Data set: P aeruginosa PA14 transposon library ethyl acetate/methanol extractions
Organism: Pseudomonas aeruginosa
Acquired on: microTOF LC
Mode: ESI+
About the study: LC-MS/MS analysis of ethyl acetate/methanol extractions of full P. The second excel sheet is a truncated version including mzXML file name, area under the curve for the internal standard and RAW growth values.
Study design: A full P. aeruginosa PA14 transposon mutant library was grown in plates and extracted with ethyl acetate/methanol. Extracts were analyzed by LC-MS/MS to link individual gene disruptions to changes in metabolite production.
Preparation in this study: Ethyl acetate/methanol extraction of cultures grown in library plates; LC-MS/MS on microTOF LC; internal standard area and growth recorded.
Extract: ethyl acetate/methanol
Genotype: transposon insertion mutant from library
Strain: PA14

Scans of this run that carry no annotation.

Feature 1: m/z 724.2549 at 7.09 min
vs (> 60 %): 685.444
s (25–60 %): 686.449
m (5–25 %): 685.245 / 684.240 / 683.241
w (≤ 5 %): 667.207 / 415.105 / 359.051

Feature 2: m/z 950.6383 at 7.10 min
vs (> 60 %): 288.197 / 286.183
m (5–25 %): 289.202 / 287.187

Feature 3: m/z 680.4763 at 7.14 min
vs (> 60 %): 495.263
s (25–60 %): 663.447 / 607.398 / 551.323 / 496.262 / 439.200
m (5–25 %): 678.426 / 677.446 / 664.444 / 609.420 / 608.381 / 608.200 / 597.230 / 552.343 / 497.297 / 440.194 / 384.158 / 383.144 / 363.177 / 307.115 / 166.051

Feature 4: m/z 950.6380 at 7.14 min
vs (> 60 %): 288.195 / 286.180
m (5–25 %): 289.197 / 287.182

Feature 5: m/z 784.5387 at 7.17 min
vs (> 60 %): 122.096
m (5–25 %): 607.388 / 495.257 / 452.791 / 439.195 / 393.293 / 298.225 / 191.102 / 142.909 / 124.085 / 123.983 / 123.101
w (≤ 5 %): 496.246 / 270.177

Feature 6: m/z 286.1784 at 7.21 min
vs (> 60 %): 186.051
s (25–60 %): 188.063 / 175.062
m (5–25 %): 240.223 / 240.134 / 202.095 / 200.070 / 189.073 / 172.075 / 158.059 / 147.070 / 146.062

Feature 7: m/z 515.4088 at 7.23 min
vs (> 60 %): 513.408
m (5–25 %): 471.080 / 161.024 / 115.024 / 73.031
w (≤ 5 %): 512.814

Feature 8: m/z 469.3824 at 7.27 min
vs (> 60 %): 469.385
s (25–60 %): 172.112
m (5–25 %): 467.374 / 398.202 / 369.352 / 368.341 / 311.271 / 302.280 / 266.096 / 208.083 / 173.114

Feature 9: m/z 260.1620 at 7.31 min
vs (> 60 %): 260.164
s (25–60 %): 175.061
m (5–25 %): 206.112 / 189.074 / 188.067 / 174.047 / 159.074 / 147.067
w (≤ 5 %): 176.074

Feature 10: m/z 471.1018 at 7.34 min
vs (> 60 %): 172.115
s (25–60 %): 368.348
m (5–25 %): 471.095 / 469.404 / 468.430 / 458.086 / 430.334 / 370.369 / 369.358 / 344.026 / 328.314 / 313.285 / 312.293 / 311.295 / 174.055 / 173.115 / 116.057 / 102.094 / 97.101 / 90.977 / 85.099 / 81.068

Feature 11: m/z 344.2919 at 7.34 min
vs (> 60 %): 344.295
m (5–25 %): 329.275 / 328.267 / 230.158
w (≤ 5 %): 342.243 / 341.819 / 341.425 / 330.282 / 315.285 / 314.245 / 307.960 / 301.241 / 274.164 / 245.189 / 242.164 / 232.211 / 203.121 / 188.111 / 175.057 / 120.049

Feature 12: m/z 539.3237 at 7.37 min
vs (> 60 %): 497.285
m (5–25 %): 539.331 / 537.392 / 499.279 / 498.285 / 442.209 / 441.217 / 286.186
w (≤ 5 %): 536.607 / 536.414 / 523.326 / 507.251 / 499.457 / 485.314 / 439.341 / 385.172 / 291.126 / 287.191 / 231.211 / 219.150 / 206.157 / 90.977

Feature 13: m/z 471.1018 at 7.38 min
vs (> 60 %): 368.353 / 172.117
s (25–60 %): 469.372 / 468.438 / 369.359 / 311.297 / 116.054
m (5–25 %): 471.107 / 458.549 / 435.399 / 363.202 / 362.231 / 329.325 / 328.320 / 313.329 / 286.166 / 286.037 / 173.114 / 140.143 / 128.153 / 97.101 / 85.058

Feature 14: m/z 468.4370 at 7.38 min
vs (> 60 %): 368.351
s (25–60 %): 468.440 / 311.296 / 172.113
m (5–25 %): 466.383 / 465.378 / 440.482 / 425.323 / 412.370 / 375.118 / 370.349 / 369.355 / 333.083 / 329.344 / 328.321 / 313.307 / 284.024 / 278.104 / 116.050 / 102.095

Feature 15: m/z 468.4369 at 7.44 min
vs (> 60 %): 368.358 / 311.291 / 172.114
m (5–25 %): 465.375 / 465.237 / 370.369 / 369.363 / 329.349 / 328.327 / 312.303 / 286.034 / 278.095 / 269.028 / 268.036 / 260.122 / 198.973 / 184.077 / 173.123 / 123.120 / 117.051 / 107.900 / 102.095

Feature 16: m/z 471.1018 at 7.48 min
vs (> 60 %): 368.354 / 311.296 / 172.116
s (25–60 %): 469.390 / 369.352 / 116.055 / 102.095
m (5–25 %): 468.441 / 413.382 / 329.176 / 328.319 / 312.294 / 288.036 / 287.074 / 286.037 / 276.164 / 268.026 / 208.075 / 174.115 / 173.115 / 95.084 / 83.089

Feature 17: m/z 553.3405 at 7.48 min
vs (> 60 %): 550.634
s (25–60 %): 551.633
m (5–25 %): 498.289 / 497.281 / 441.223 / 299.338 / 298.346 / 130.156
w (≤ 5 %): 551.303 / 515.282 / 509.424 / 499.277 / 441.059 / 357.710 / 349.297 / 314.212 / 288.205 / 286.189 / 226.948 / 98.097

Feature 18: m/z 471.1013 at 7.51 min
vs (> 60 %): 368.351 / 172.114
s (25–60 %): 468.438 / 311.300 / 116.054
m (5–25 %): 469.401 / 433.341 / 412.370 / 385.198 / 369.360 / 328.320 / 312.298 / 310.325 / 288.030 / 286.033 / 260.173 / 251.083 / 208.075 / 123.120 / 102.094 / 86.072

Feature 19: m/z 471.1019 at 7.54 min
vs (> 60 %): 368.354 / 172.115
s (25–60 %): 468.440 / 311.290
m (5–25 %): 469.446 / 428.352 / 412.375 / 369.358 / 329.330 / 328.314 / 312.303 / 286.037 / 268.025 / 258.182 / 210.074 / 197.967 / 174.114 / 128.135 / 117.057 / 116.056 / 102.094 / 95.083

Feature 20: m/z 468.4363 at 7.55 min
vs (> 60 %): 368.356 / 172.112
s (25–60 %): 468.438 / 311.297
m (5–25 %): 453.242 / 409.334 / 371.289 / 369.368 / 328.321 / 312.307 / 289.183 / 286.037 / 263.080 / 185.167 / 184.171 / 146.113 / 129.988 / 123.120 / 116.053 / 114.138 / 109.101 / 102.092

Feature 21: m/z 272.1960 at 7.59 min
vs (> 60 %): 272.198 / 270.186
s (25–60 %): 184.079 / 159.069
m (5–25 %): 258.141 / 217.145 / 204.021 / 188.073 / 186.062 / 185.085 / 175.061 / 173.078 / 172.072 / 169.079 / 158.059 / 147.070

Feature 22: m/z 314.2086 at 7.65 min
vs (> 60 %): 314.208
m (5–25 %): 312.360 / 312.196 / 266.180 / 228.091 / 212.112 / 198.092 / 189.071 / 188.073 / 187.054 / 186.062 / 183.057 / 175.061 / 174.060 / 172.095 / 162.050 / 147.062 / 146.066 / 135.110 / 115.059
w (≤ 5 %): 312.673

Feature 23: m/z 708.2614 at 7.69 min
vs (> 60 %): 667.241
s (25–60 %): 669.234 / 668.241
m (5–25 %): 685.252 / 671.207 / 670.239 / 653.202 / 651.208 / 433.120 / 333.061 / 317.037 / 315.056 / 299.026
w (≤ 5 %): 667.741 / 652.213 / 462.088 / 435.117 / 417.125 / 415.111 / 405.014 / 383.087 / 335.054

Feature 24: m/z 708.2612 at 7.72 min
vs (> 60 %): 667.240
s (25–60 %): 669.234 / 668.242
m (5–25 %): 685.244 / 671.214 / 670.235 / 667.748 / 653.215 / 651.211 / 433.118 / 383.085 / 333.065 / 317.035 / 299.031
w (≤ 5 %): 672.225 / 461.068 / 435.112 / 417.103 / 385.082 / 335.038 / 301.036 / 286.166

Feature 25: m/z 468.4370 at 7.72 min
vs (> 60 %): 368.355
s (25–60 %): 468.437 / 311.294
m (5–25 %): 466.376 / 466.252 / 429.381 / 412.377 / 394.345 / 369.347 / 356.322 / 328.306 / 314.300 / 312.305 / 310.312 / 286.026 / 218.076 / 211.110 / 172.118 / 116.051 / 102.091 / 85.064
w (≤ 5 %): 215.102

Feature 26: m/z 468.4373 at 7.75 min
vs (> 60 %): 368.353
s (25–60 %): 311.295
m (5–25 %): 468.444 / 466.525 / 466.428 / 466.259 / 465.383 / 412.367 / 370.353 / 369.346 / 329.316 / 328.321 / 312.303 / 311.142 / 285.838 / 243.205 / 186.095 / 172.112 / 123.112 / 116.052
w (≤ 5 %): 439.142 / 84.079

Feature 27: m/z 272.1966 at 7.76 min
vs (> 60 %): 272.196 / 159.064
s (25–60 %): 270.187 / 185.079 / 184.077 / 175.063
m (5–25 %): 214.139 / 189.081 / 186.089 / 174.060 / 172.075 / 170.057 / 168.088 / 160.068 / 158.058 / 145.051

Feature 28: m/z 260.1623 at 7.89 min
vs (> 60 %): 260.165
s (25–60 %): 175.059
m (5–25 %): 258.129 / 188.072 / 186.055 / 176.065 / 159.058
w (≤ 5 %): 245.117 / 202.082 / 189.072 / 185.079 / 174.053 / 162.057 / 161.045 / 147.067 / 146.065 / 130.075

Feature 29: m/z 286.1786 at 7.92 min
vs (> 60 %): 286.176 / 186.053
s (25–60 %): 175.061
m (5–25 %): 202.086 / 201.074 / 198.081 / 188.067 / 147.066 / 146.060
w (≤ 5 %): 284.336 / 284.161 / 242.171 / 214.091 / 200.069 / 190.045 / 184.065 / 176.068 / 174.050 / 162.049 / 158.057 / 157.041 / 119.067

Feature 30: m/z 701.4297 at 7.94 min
vs (> 60 %): 701.427
m (5–25 %): 699.510 / 348.053 / 320.326 / 265.959 / 260.170 / 226.949 / 122.102
w (≤ 5 %): 371.161 / 297.003
